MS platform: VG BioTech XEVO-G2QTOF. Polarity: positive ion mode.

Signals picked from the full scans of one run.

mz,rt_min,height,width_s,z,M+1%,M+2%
560.386,5.06,1.5e2,2,-,-,-
577.365,5.07,2.0e2,8,-,-,-
551.231,5.07,1.8e2,11,-,-,-
199.988,5.07,1.3e2,6,-,-,-
610.149,5.07,1.1e2,2,-,-,-
547.201,5.09,2.1e2,10,-,-,-
153.129,5.09,1.4e2,21,-,-,-
570.251,5.09,1.1e2,6,-,-,-
530.201,5.09,1.1e2,6,-,-,-
577.170,5.10,2.4e2,7,-,-,-
529.204,5.10,2.3e2,4,-,-,-
637.178,5.10,1.3e2,7,-,-,-
577.186,5.10,1.1e2,9,-,-,-
539.209,5.14,3.9e2,7,-,-,-
761.130,5.14,2.3e2,9,-,-,-
551.214,5.14,2.0e2,8,-,-,-
579.179,5.14,1.7e2,6,-,-,-
479.202,5.14,1.6e2,10,-,-,-
1116.305,5.16,3.2e2,7,-,-,-
763.138,5.16,2.7e2,12,-,-,-
702.088,5.16,1.6e2,8,-,-,-
169.087,5.16,1.5e2,7,-,-,-
550.202,5.18,3.5e2,10,-,-,-
664.125,5.18,2.1e2,7,-,-,-
1019.393,5.18,1.7e2,5,-,-,-
225.151,5.18,1.6e2,8,-,-,-
507.162,5.18,1.4e2,7,-,-,-
720.104,5.18,1.3e2,10,-,-,-
643.187,5.20,2.6e2,7,1,22,-
155.108,5.20,1.5e2,8,-,-,-
447.219,5.20,1.4e2,5,-,-,-
663.110,5.22,3.9e2,10,-,-,-
449.230,5.22,1.3e2,6,-,-,-
525.174,5.25,3.3e2,6,-,-,-
1018.323,5.25,3.0e2,9,-,-,-
623.131,5.25,1.8e2,4,-,-,-
554.247,5.27,2.7e2,10,-,-,-
642.160,5.27,1.6e2,5,-,-,-
1134.333,5.27,1.5e2,8,-,-,-
597.204,5.28,4.0e2,5,1,51,-
447.312,5.28,2.2e2,5,-,-,-
554.231,5.28,1.9e2,9,-,-,-
279.644,5.28,1.6e2,6,-,-,-
721.108,5.29,1.3e2,6,-,-,-
453.266,5.31,2.2e2,5,-,-,-
529.219,5.31,2.1e2,5,-,-,-
147.931,5.31,1.1e2,9,-,-,-
484.198,5.32,3.4e2,8,-,-,-
747.133,5.32,3.0e2,4,-,-,-
209.156,5.32,1.2e2,14,-,-,-
594.157,5.33,3.5e2,6,-,-,-
672.218,5.33,2.5e2,5,-,-,-
573.137,5.33,2.1e2,3,-,-,-
495.189,5.33,1.6e2,6,-,-,-
137.095,5.33,1.5e2,7,-,-,-
747.149,5.35,2.4e2,6,-,-,-
344.166,5.35,2.0e2,5,-,-,-
749.136,5.35,1.5e2,5,-,-,-
745.136,5.35,1.3e2,5,-,-,-
513.201,5.36,3.6e2,6,-,-,-
169.085,5.39,2.2e2,3,-,-,-
447.324,5.39,1.4e2,5,-,-,-
102.034,5.39,1.2e2,6,-,-,-
112.019,5.40,2.8e2,7,-,-,-
110.017,5.40,2.0e2,2,-,-,-
583.229,5.40,1.9e2,6,-,-,-
649.423,5.40,1.2e2,2,-,-,-
169.977,5.42,2.1e2,8,-,-,-
186.954,5.42,1.8e2,3,-,-,-
619.277,5.42,1.2e2,4,-,-,-
155.105,5.42,1.8e2,6,-,-,-
157.123,5.42,1.5e2,9,-,-,-
547.193,5.42,1.4e2,5,-,-,-
171.149,5.42,1.3e2,3,-,-,-
171.992,5.43,1.8e2,8,-,-,-
128.948,5.43,1.3e2,4,-,-,-
139.109,5.44,1.4e2,7,-,-,-
112.017,5.44,3.8e2,6,-,-,-
487.198,5.45,1.2e2,3,-,-,-
634.305,5.47,1.2e2,6,-,-,-
513.230,5.48,3.3e2,5,-,-,-
435.246,5.48,2.7e2,6,-,-,-
514.223,5.48,2.2e2,5,-,-,-
278.639,5.48,2.0e2,8,-,-,-
158.002,5.48,1.6e2,4,-,-,-
184.989,5.48,1.4e2,7,-,-,-
204.132,5.49,1.5e2,5,-,-,-
154.988,5.49,1.3e2,6,-,-,-
533.220,5.50,3.7e2,8,-,-,-
593.170,5.50,2.9e2,6,-,-,-
574.282,5.50,2.1e2,6,-,-,-
153.132,5.50,1.1e2,7,-,-,-
761.139,5.54,2.5e2,6,-,-,-
1153.344,5.54,2.3e2,5,1,67,-
547.187,5.54,2.1e2,10,-,-,-
720.091,5.54,1.4e2,3,-,-,-
586.233,5.56,3.2e2,6,-,-,-
147.932,5.56,1.6e2,4,-,-,-
169.121,5.56,1.1e2,13,-,-,-
567.238,5.57,1.9e2,6,-,-,-
762.124,5.57,1.6e2,4,-,-,-
499.184,5.57,1.5e2,8,-,-,-
225.146,5.57,1.3e2,5,-,-,-
567.220,5.58,3.3e2,9,-,-,-
499.200,5.58,3.1e2,3,-,-,-
667.175,5.58,1.8e2,5,-,-,-
569.220,5.58,1.7e2,3,-,-,-
163.039,5.58,1.7e2,4,-,-,-
503.203,5.58,1.6e2,12,-,-,-
343.166,5.58,1.4e2,6,-,-,-
525.270,5.58,1.3e2,5,-,-,-
745.151,5.59,1.2e2,5,-,-,-
530.213,5.60,2.6e2,5,-,-,-
761.120,5.60,1.7e2,3,-,-,-
139.987,5.60,1.3e2,2,-,-,-
195.136,5.60,1.2e2,3,-,-,-
579.175,5.61,2.8e2,2,-,-,-
567.166,5.61,1.5e2,4,-,-,-
467.236,5.61,1.2e2,9,-,-,-
186.959,5.61,1.2e2,5,-,-,-
125.094,5.62,1.7e2,3,-,-,-
512.200,5.62,3.7e2,2,-,-,-
674.232,5.62,2.5e2,4,-,-,-
169.085,5.62,2.4e2,4,-,-,-
579.195,5.63,2.7e2,5,1,47,-
139.112,5.63,2.3e2,3,-,-,-
674.210,5.63,1.5e2,3,-,-,-
546.225,5.63,1.5e2,4,-,-,-
89.507,5.63,1.3e2,5,-,-,-
493.176,5.64,1.2e2,3,-,-,-
112.018,5.66,3.2e2,7,-,-,-
157.124,5.66,2.2e2,5,-,-,-
110.016,5.66,1.8e2,5,-,-,-
158.002,5.66,1.6e2,3,-,-,-
195.140,5.66,1.5e2,8,-,-,-
555.259,5.67,1.6e2,5,-,-,-
209.157,5.67,1.1e2,3,-,-,-
421.270,5.68,2.2e2,2,-,-,-
648.188,5.68,2.0e2,4,-,-,-
565.158,5.68,1.7e2,5,-,-,-
537.264,5.68,1.5e2,2,-,-,-
439.274,5.68,1.1e2,2,-,-,-
130.965,5.68,2.4e2,2,-,-,-
169.975,5.68,2.3e2,5,-,-,-
184.987,5.68,1.9e2,4,-,-,-
439.285,5.68,1.8e2,3,-,-,-
163.041,5.68,1.5e2,5,-,-,-
195.994,5.69,1.3e2,2,-,-,-
183.138,5.69,1.2e2,4,-,-,-
361.087,5.69,1.7e2,4,-,-,-
648.163,5.69,1.2e2,4,-,-,-
565.146,5.70,3.0e2,2,-,-,-
539.194,5.70,2.6e2,2,-,-,-
567.164,5.70,2.4e2,2,-,-,-
636.325,5.70,2.1e2,3,-,-,-
186.956,5.70,1.9e2,3,-,-,-
557.201,5.70,1.8e2,2,-,-,-
333.094,5.70,1.5e2,3,-,-,-
90.507,5.70,1.4e2,6,-,-,-
544.215,5.71,3.2e2,2,-,-,-
550.208,5.71,2.4e2,4,1,53,-
112.014,5.71,1.8e2,2,-,-,-
169.121,5.71,1.4e2,6,-,-,-
589.135,5.71,1.4e2,2,-,-,-
325.106,5.71,1.3e2,2,-,-,-
550.233,5.71,1.3e2,3,-,-,-
324.086,5.71,1.7e2,4,-,-,-
139.110,5.71,1.7e2,3,-,-,-
333.085,5.71,1.6e2,3,-,-,-
463.172,5.71,1.5e2,3,-,-,-
239.160,5.71,1.1e2,2,-,-,-
574.255,5.72,1.8e2,4,-,-,-
153.127,5.72,1.8e2,2,-,-,-
595.192,5.73,2.3e2,4,1,28,-
326.088,5.73,1.9e2,3,-,-,-
575.275,5.73,1.3e2,2,-,-,-
153.131,5.73,1.2e2,3,-,-,-
567.167,5.73,4.1e2,2,-,-,-
449.325,5.73,1.2e2,3,-,-,-
325.089,5.74,3.1e2,2,-,-,-
547.235,5.74,2.6e2,3,-,-,-
113.018,5.74,1.1e2,6,-,-,-
186.982,5.74,1.1e2,2,-,-,-
505.205,5.75,1.9e2,4,-,-,-
154.991,5.75,1.2e2,5,-,-,-
110.019,5.75,3.7e2,3,-,-,-
512.206,5.75,3.5e2,2,-,-,-
602.306,5.75,1.3e2,3,-,-,-
139.986,5.75,1.2e2,8,-,-,-
147.930,5.75,1.2e2,4,-,-,-
717.300,5.76,4.0e2,2,-,-,-
188.958,5.76,2.2e2,4,-,-,-
128.951,5.76,2.0e2,6,-,-,-
171.994,5.76,1.4e2,3,-,-,-
565.206,5.76,1.2e2,4,-,-,-
600.194,5.77,2.0e2,6,-,-,-
621.171,5.77,1.4e2,4,-,-,-
163.040,5.77,1.1e2,8,-,-,-
421.236,5.77,1.9e2,3,-,-,-
579.185,5.77,1.8e2,6,-,-,-
385.216,5.77,1.2e2,5,-,-,-
614.227,5.78,3.5e2,4,1,21,-
579.199,5.78,1.2e2,4,-,-,-
635.145,5.78,1.2e2,4,-,-,-
186.954,5.79,2.1e2,3,-,-,-
548.213,5.79,1.9e2,3,-,-,-
582.233,5.79,1.4e2,4,-,-,-
149.932,5.79,1.1e2,15,-,-,-
130.964,5.81,1.7e2,4,-,-,-
612.265,5.84,1.3e2,8,-,-,-
533.218,5.85,1.7e2,8,-,-,-
190.953,5.85,1.2e2,10,-,-,-
405.244,5.86,3.2e2,4,-,-,-
581.206,5.86,2.7e2,4,-,-,-
153.090,5.86,2.5e2,3,-,-,-
423.249,5.86,1.5e2,5,-,-,-
265.182,5.86,1.4e2,8,-,-,-
721.112,5.86,1.2e2,9,-,-,-
365.317,5.86,1.2e2,5,-,-,-
452.253,5.86,1.1e2,5,-,-,-
459.160,5.88,3.5e2,5,-,-,-
493.183,5.88,2.1e2,6,-,-,-
651.169,5.88,1.7e2,6,-,-,-
295.223,5.88,1.4e2,8,-,-,-
195.138,5.88,1.3e2,7,-,-,-
1218.319,5.89,4.1e2,6,-,-,-
747.108,5.89,1.7e2,5,-,-,-
745.132,5.91,3.9e2,6,1,53,-
1039.407,5.91,2.5e2,6,-,-,-
567.222,5.91,2.0e2,7,-,-,-
537.258,5.91,1.8e2,5,-,-,-
163.038,5.95,2.5e2,8,-,-,-
169.124,5.95,1.6e2,7,-,-,-
745.153,5.95,1.5e2,8,-,-,-
643.393,5.95,1.5e2,7,-,-,-
155.109,5.95,1.2e2,9,-,-,-
470.250,5.95,1.1e2,4,-,-,-
169.090,5.96,1.7e2,6,-,-,-
537.223,5.96,1.1e2,10,-,-,-
565.205,5.96,1.5e2,7,-,-,-
643.379,5.96,1.4e2,7,-,-,-
153.126,5.97,1.9e2,13,-,-,-
602.298,5.97,1.5e2,2,-,-,-
749.147,5.97,1.2e2,2,-,-,-
662.271,5.98,3.2e2,4,-,-,-
171.148,5.98,1.4e2,5,-,-,-
663.263,5.98,1.9e2,4,-,-,-
130.964,5.98,1.9e2,5,-,-,-
188.959,5.99,1.2e2,10,-,-,-
1137.463,6.01,3.6e2,6,-,-,-
417.231,6.01,3.3e2,5,-,-,-
417.250,6.01,2.7e2,5,-,-,-
171.994,6.01,1.3e2,8,-,-,-
1138.481,6.02,3.6e2,4,-,-,-
453.265,6.02,3.5e2,6,-,-,-
610.259,6.02,2.8e2,6,-,-,-
611.273,6.02,2.3e2,7,-,-,-
169.120,6.02,1.6e2,5,-,-,-
399.233,6.02,1.6e2,3,-,-,-
526.192,6.02,1.3e2,6,-,-,-
304.076,6.02,1.2e2,5,-,-,-
611.250,6.02,1.2e2,6,-,-,-
550.203,6.03,4.0e2,7,-,-,-
526.210,6.03,2.4e2,5,-,-,-
125.095,6.05,1.2e2,7,-,-,-
211.132,6.08,2.5e2,6,-,-,-
572.240,6.09,2.3e2,1,-,-,-
622.207,6.10,1.9e2,2,-,-,-
90.504,6.10,1.8e2,6,-,-,-
483.193,6.10,1.7e2,2,-,-,-
133.101,6.10,1.6e2,4,-,-,-
195.995,6.10,1.5e2,7,-,-,-
182.985,6.10,2.8e2,4,-,-,-
492.166,6.10,1.8e2,1,-,-,-
581.204,6.10,1.6e2,2,-,-,-
186.953,6.10,1.5e2,2,-,-,-
89.510,6.10,1.4e2,2,-,-,-
169.971,6.10,1.2e2,2,-,-,-
128.947,6.10,1.0e2,2,-,-,-
188.962,6.11,1.5e2,1,-,-,-
112.519,6.11,1.3e2,1,-,-,-
625.195,6.11,1.1e2,2,-,-,-
527.202,6.11,1.8e2,3,-,-,-
169.978,6.11,2.2e2,9,-,-,-
186.959,6.11,2.1e2,11,-,-,-
89.506,6.11,1.3e2,2,-,-,-
139.111,6.11,1.2e2,5,-,-,-
156.993,6.11,1.2e2,7,-,-,-
389.190,6.12,1.2e2,2,-,-,-
130.965,6.12,2.8e2,7,-,-,-
223.985,6.12,1.8e2,1,-,-,-
158.002,6.12,1.7e2,2,-,-,-
581.197,6.12,1.2e2,1,-,-,-
225.146,6.12,1.7e2,1,-,-,-
624.203,6.13,4.0e2,3,-,-,-
169.123,6.13,1.5e2,3,-,-,-
213.144,6.13,1.5e2,2,-,-,-
483.201,6.13,1.5e2,2,-,-,-
184.982,6.13,2.5e2,3,-,-,-
295.224,6.13,1.8e2,3,-,-,-
544.224,6.14,2.1e2,2,-,-,-
153.131,6.14,1.7e2,3,-,-,-
527.180,6.14,1.4e2,8,-,-,-
89.505,6.14,1.3e2,1,-,-,-
197.153,6.14,1.2e2,3,-,-,-
622.201,6.14,1.9e2,3,-,-,-
148.060,6.14,1.2e2,2,-,-,-
191.163,6.14,1.4e2,1,-,-,-
199.989,6.14,1.3e2,2,-,-,-
169.085,6.14,1.3e2,2,-,-,-
111.521,6.15,2.6e2,1,-,-,-
154.990,6.15,1.7e2,9,-,-,-
401.366,6.15,1.5e2,5,-,-,-
171.992,6.15,1.4e2,2,-,-,-
186.982,6.15,1.4e2,3,-,-,-
624.222,6.15,1.2e2,2,-,-,-
213.149,6.15,1.4e2,2,-,-,-
171.145,6.15,1.2e2,3,-,-,-
112.521,6.15,1.1e2,1,-,-,-
113.016,6.15,1.2e2,1,-,-,-
90.506,6.16,2.8e2,2,-,-,-
497.220,6.16,2.4e2,3,-,-,-
295.230,6.16,2.3e2,2,-,-,-
563.186,6.16,1.6e2,2,-,-,-
535.242,6.16,1.4e2,2,-,-,-
672.255,6.16,1.4e2,2,-,-,-
532.251,6.17,3.3e2,3,-,-,-
569.247,6.17,1.7e2,2,-,-,-
609.173,6.17,1.6e2,1,-,-,-
102.033,6.17,1.2e2,2,-,-,-
651.331,6.17,3.4e2,3,-,-,-
186.954,6.17,2.2e2,2,-,-,-
689.355,6.17,1.8e2,2,-,-,-
128.954,6.17,1.4e2,2,-,-,-
553.179,6.18,2.0e2,3,-,-,-
147.935,6.18,1.4e2,1,-,-,-
560.292,6.18,1.3e2,3,-,-,-
546.219,6.18,2.2e2,1,-,-,-
515.230,6.18,2.1e2,2,-,-,-
199.986,6.18,1.5e2,2,-,-,-
533.259,6.19,1.4e2,4,-,-,-
112.015,6.20,3.6e2,1,-,-,-
169.121,6.20,1.9e2,3,-,-,-
567.149,6.20,4.1e2,2,-,-,-
574.270,6.20,3.0e2,3,-,-,-
130.965,6.20,2.7e2,2,-,-,-
223.990,6.20,1.5e2,2,-,-,-
171.135,6.20,1.3e2,4,-,-,-
453.261,6.20,1.3e2,1,-,-,-
509.186,6.21,2.0e2,5,-,-,-
163.038,6.21,1.8e2,4,-,-,-
158.004,6.21,1.4e2,5,-,-,-
171.994,6.22,1.6e2,4,-,-,-
623.191,6.22,2.0e2,4,-,-,-
160.096,6.22,1.1e2,4,-,-,-
674.243,6.22,1.2e2,1,-,-,-
128.949,6.23,1.4e2,4,-,-,-
130.965,6.23,3.1e2,3,-,-,-
190.958,6.23,1.6e2,3,-,-,-
171.989,6.23,1.5e2,4,-,-,-
153.127,6.26,2.9e2,4,-,-,-
169.981,6.26,1.8e2,5,-,-,-
102.035,6.26,1.5e2,4,-,-,-
91.501,6.26,1.2e2,4,-,-,-
182.958,6.26,1.3e2,3,-,-,-
158.007,6.26,1.1e2,1,-,-,-
149.928,6.27,1.4e2,2,-,-,-
452.266,6.27,1.1e2,3,-,-,-
197.153,6.27,1.1e2,3,-,-,-
209.154,6.27,1.1e2,4,-,-,-
148.059,6.27,1.1e2,5,-,-,-
182.984,6.27,2.0e2,7,-,-,-
169.123,6.27,1.8e2,5,-,-,-
147.934,6.27,1.2e2,1,-,-,-
139.988,6.27,1.9e2,1,-,-,-
112.518,6.27,1.7e2,2,-,-,-
130.049,6.28,1.2e2,3,-,-,-
112.523,6.28,1.1e2,2,-,-,-
452.249,6.28,1.7e2,2,-,-,-
128.950,6.29,1.4e2,3,-,-,-
185.152,6.29,1.1e2,4,-,-,-
600.294,6.29,3.7e2,3,1,45,-
471.281,6.29,2.3e2,3,-,-,-
453.274,6.29,1.5e2,3,-,-,-
113.017,6.29,1.4e2,4,-,-,-
514.314,6.29,1.1e2,2,-,-,-
451.235,6.30,2.9e2,2,-,-,-
163.042,6.30,1.5e2,3,-,-,-
512.202,6.30,1.5e2,2,-,-,-
565.209,6.30,1.4e2,3,-,-,-
507.217,6.30,1.4e2,2,-,-,-
447.299,6.30,1.2e2,2,-,-,-
453.260,6.30,2.7e2,3,-,-,-
472.284,6.30,1.3e2,3,-,-,-
689.340,6.30,1.2e2,3,-,-,-
382.146,6.31,2.1e2,3,-,-,-
689.355,6.31,1.8e2,4,-,-,-
400.352,6.31,1.2e2,5,-,-,-
546.235,6.31,1.1e2,4,-,-,-
1075.360,6.32,3.4e2,4,-,-,-
